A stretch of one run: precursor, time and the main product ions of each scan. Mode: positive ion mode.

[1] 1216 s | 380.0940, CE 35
311.9075 999
251.0504 444
305.1105 55

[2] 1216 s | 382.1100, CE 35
252.9941 999
235.8740 120
307.0226 99
130.0446 52

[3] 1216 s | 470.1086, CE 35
451.9781 999
340.0106 57

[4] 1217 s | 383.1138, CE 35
254.0398 999
253.0742 741
308.0729 124
236.9138 106
235.8929 86
130.0602 59
177.0532 50
307.0933 46
178.1282 42

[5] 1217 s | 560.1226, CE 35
348.1138 999
462.9081 150
472.1562 145
380.0972 73
219.1136 68
547.4897 51
472.8303 46
499.0319 46

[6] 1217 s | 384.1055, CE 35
255.0203 999
254.1711 259
253.0537 172
237.9965 116
309.0213 105
130.1404 63
365.9171 43

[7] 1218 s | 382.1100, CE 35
253.0492 999
235.9941 99
307.0676 87
130.0576 59

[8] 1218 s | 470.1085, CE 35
451.9219 999
340.0367 62

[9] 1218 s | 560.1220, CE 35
348.0864 999
472.3961 135
462.8001 106
380.0753 102
471.7119 83
219.1413 77

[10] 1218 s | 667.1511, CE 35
463.0864 999
287.0617 249
205.0984 46

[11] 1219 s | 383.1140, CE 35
254.0295 999
253.0360 576
308.0472 124
236.0977 95
236.9455 83
314.9914 66
130.0593 58
177.1200 43

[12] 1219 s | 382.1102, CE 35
253.0122 999
235.9069 109
307.0871 99
130.0659 56
314.0616 56
177.0821 44

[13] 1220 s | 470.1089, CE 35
451.9695 999
340.0166 64

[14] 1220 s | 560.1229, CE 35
348.0651 999
472.2548 210
462.8292 122
380.0170 96
219.1069 56
547.4774 48
498.9132 41

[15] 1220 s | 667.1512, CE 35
463.0342 999
287.1068 230
491.1663 54

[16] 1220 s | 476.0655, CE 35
412.9732 999

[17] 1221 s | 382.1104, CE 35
253.0415 999
235.9167 101
307.0354 95
313.9745 93
130.1035 52
177.0370 46

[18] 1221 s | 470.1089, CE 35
452.0304 999
340.0830 52

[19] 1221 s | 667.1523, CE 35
463.0632 999
287.1057 228

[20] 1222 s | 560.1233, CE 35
348.1567 999
472.2591 290
462.8679 187
380.0959 129
498.9497 72
219.0169 66
547.3701 61
503.9291 52

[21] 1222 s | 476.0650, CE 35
412.9937 999

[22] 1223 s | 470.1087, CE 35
451.9638 999
340.0463 53

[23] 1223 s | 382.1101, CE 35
253.0172 999
313.8910 137
307.0017 95
235.9693 90
130.0896 49
177.1320 41

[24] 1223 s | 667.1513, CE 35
463.0749 999
287.0662 242
491.1260 45

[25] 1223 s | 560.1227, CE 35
348.0966 999
472.2134 369
462.8702 259
380.0108 110
498.8422 80
547.5356 78
503.8571 74
219.1366 72

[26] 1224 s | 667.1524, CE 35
463.0695 999
287.0993 223

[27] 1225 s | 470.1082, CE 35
452.0317 999
340.0677 54
380.1435 41

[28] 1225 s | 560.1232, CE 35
348.1004 999
472.3109 296
462.8652 198
380.0388 99
498.9061 81
219.1401 80
547.3643 66
503.9897 50

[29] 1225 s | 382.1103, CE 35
253.0677 999
313.9474 220
235.9073 108
307.1104 92
130.0296 60
364.0562 49
177.0525 49

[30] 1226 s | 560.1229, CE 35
348.0925 999
472.2956 454
462.7485 279
471.5399 129
498.9419 103
380.0530 101
547.4830 88
503.8418 68
219.1040 61
466.1750 59
463.4980 55
456.7801 48

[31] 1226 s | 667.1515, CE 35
463.0292 999
287.1082 284

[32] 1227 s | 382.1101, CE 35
253.0060 999
313.9847 269
307.0279 121
235.8878 110
130.1324 55
363.9828 55
177.0148 43

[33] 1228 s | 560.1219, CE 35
348.1440 999
472.2657 324
471.4600 221
462.7916 215
380.1586 112
219.1086 82
498.9297 72
503.7027 62
472.9698 56
466.2512 55
504.4004 41
547.7509 40
547.0406 40

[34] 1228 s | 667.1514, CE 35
463.0204 999
287.0732 276

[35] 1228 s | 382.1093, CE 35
252.9669 999
313.9637 304
306.9198 110
235.9640 101
130.0457 55
363.9670 51

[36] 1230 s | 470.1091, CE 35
380.0488 999
452.0992 311
348.1678 224
251.0998 115
341.0142 115
219.1959 69

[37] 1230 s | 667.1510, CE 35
463.0153 999
287.0239 275

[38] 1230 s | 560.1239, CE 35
348.1197 999
472.3466 671
471.5051 359
463.0173 314
547.4672 208
462.4152 178
498.7837 173
380.0314 154
504.0162 132
509.7740 73
456.9370 68
465.9457 67
428.0930 50
544.8875 48
513.7353 47
219.1492 45
466.5674 44
544.1046 42

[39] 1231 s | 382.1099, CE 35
253.0356 999
313.8799 463
307.0679 97
236.0320 84
130.0986 46
361.1316 43

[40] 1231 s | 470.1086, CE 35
380.1128 999
348.2221 200
251.0118 115
340.9055 107
452.0114 107
219.1570 65

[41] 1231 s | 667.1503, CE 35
463.1451 999
287.0755 268

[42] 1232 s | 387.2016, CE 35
371.9660 999
351.0206 787
354.0099 784
368.7289 734
355.8372 508
371.1187 238
339.9265 151
338.9815 115
352.9349 75
349.9858 45
356.7624 41

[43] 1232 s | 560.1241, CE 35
472.2548 999
348.2268 852
462.8434 719
547.5332 333
498.7988 280
471.4548 252
428.1329 165
380.1047 146
466.3529 139
456.9243 102
541.1133 87
463.7599 83
504.0872 79
509.6750 72
544.8843 65
219.1125 58
544.2209 54
513.8615 50
553.3961 47
470.0325 47
538.1307 45
499.9132 43
516.4070 41

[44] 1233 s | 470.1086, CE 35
380.0790 999
348.2048 240
341.0926 120
251.0193 100
219.1495 79
452.0849 57
217.1345 50

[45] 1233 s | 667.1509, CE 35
463.0116 999
287.1414 272

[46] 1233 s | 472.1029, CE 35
382.1035 999
380.1137 549
381.2568 382
348.1425 269
343.0482 169
219.0484 137
350.1753 136
253.1490 100
349.1472 86
251.0468 77
453.9810 65
342.1713 58
217.1411 48

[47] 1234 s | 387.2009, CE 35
371.9010 999
353.9839 729
351.0397 712
368.8547 647
355.9429 433
371.0988 200
338.9227 141
339.9028 138
368.1173 88
353.1609 84
355.1809 72
350.1638 63

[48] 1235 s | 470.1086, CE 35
380.0845 999
348.1850 208
250.9782 105
340.8371 102
219.1472 78
452.0710 51
217.0838 42

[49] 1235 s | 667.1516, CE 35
463.0765 999
287.0707 286

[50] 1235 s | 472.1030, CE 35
382.0566 999
380.0302 600
381.0704 422
348.1202 267
342.9246 173
219.1508 127
253.1257 117
350.1751 116
349.2130 100
251.0114 66
454.0598 64
341.9276 58
217.1716 55
221.1625 41

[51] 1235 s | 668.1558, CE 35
463.1143 999
464.1053 242
287.1212 230
288.1278 48
491.0355 43

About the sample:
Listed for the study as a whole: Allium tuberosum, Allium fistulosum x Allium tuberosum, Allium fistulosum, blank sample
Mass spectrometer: LTQ-FT (Thermo Fisher Scientific)
Sample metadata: organism: Allium fistulosum; tissue: leaf; cultivar: Nissatonegi
Project: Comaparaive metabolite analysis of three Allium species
